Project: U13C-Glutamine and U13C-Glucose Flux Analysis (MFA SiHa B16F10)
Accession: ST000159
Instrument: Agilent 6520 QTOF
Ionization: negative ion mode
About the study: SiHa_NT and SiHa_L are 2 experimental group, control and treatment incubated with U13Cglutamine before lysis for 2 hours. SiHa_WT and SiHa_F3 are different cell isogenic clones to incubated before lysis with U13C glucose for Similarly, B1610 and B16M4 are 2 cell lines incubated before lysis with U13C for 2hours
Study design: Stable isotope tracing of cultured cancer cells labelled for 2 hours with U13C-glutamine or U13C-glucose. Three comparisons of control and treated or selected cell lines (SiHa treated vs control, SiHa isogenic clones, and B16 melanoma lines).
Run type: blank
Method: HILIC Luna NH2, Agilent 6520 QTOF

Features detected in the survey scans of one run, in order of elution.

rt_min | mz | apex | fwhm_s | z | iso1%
28.82 | 764.175 | 1.0e3 | 38 | - | -
28.83 | 660.202 | 1.7e3 | 77 | 1 | 62
28.83 | 406.158 | 1.6e3 | 11 | - | -
28.83 | 202.056 | 1.2e3 | 51 | - | -
28.85 | 334.146 | 1.9e3 | 32 | 1 | 36
28.85 | 475.289 | 1.2e3 | 17 | - | -
28.87 | 467.410 | 1.2e3 | 34 | - | -
28.87 | 462.965 | 1.1e3 | 6 | - | -
28.87 | 372.868 | 1.0e3 | 55 | - | -
28.87 | 377.188 | 1.0e3 | 10 | - | -
28.88 | 387.949 | 9.3e2 | 56 | - | -
28.88 | 562.849 | 9.2e2 | 18 | - | -
28.90 | 719.215 | 1.3e3 | 26 | - | -
28.90 | 290.061 | 1.2e3 | 32 | - | -
28.90 | 284.273 | 1.1e3 | 7 | - | -
28.90 | 459.976 | 9.6e2 | 14 | - | -
28.90 | 353.142 | 9.5e2 | 15 | - | -
28.90 | 280.984 | 9.3e2 | 88 | - | -
28.92 | 357.998 | 2.0e3 | 55 | - | -
28.92 | 381.374 | 1.7e3 | 24 | 1 | 32
28.92 | 520.930 | 1.0e3 | 8 | - | -
28.92 | 683.790 | 9.4e2 | 53 | - | -
28.93 | 444.965 | 1.9e3 | 170 | - | -
28.93 | 345.017 | 1.9e3 | 23 | - | -
28.93 | 199.171 | 1.1e3 | 17 | - | -
28.95 | 265.005 | 2.1e3 | 52 | - | -
28.95 | 116.963 | 1.2e3 | 81 | - | -
28.95 | 157.125 | 1.1e3 | 33 | - | -
28.95 | 249.034 | 1.0e3 | 22 | - | -
28.97 | 358.994 | 1.2e3 | 12 | - | -
28.97 | 175.164 | 1.1e3 | 24 | - | -
28.98 | 265.008 | 2.0e3 | 18 | - | -
28.98 | 381.379 | 1.5e3 | 8 | - | -
28.98 | 441.133 | 1.2e3 | 14 | - | -
28.98 | 585.340 | 1.0e3 | 4 | - | -
28.98 | 304.172 | 1.0e3 | 22 | - | -
28.98 | 290.065 | 9.4e2 | 6 | - | -
29.00 | 196.994 | 1.4e3 | 7 | - | -
29.02 | 390.965 | 1.4e3 | 21 | - | -
29.02 | 607.382 | 9.3e2 | 15 | - | -
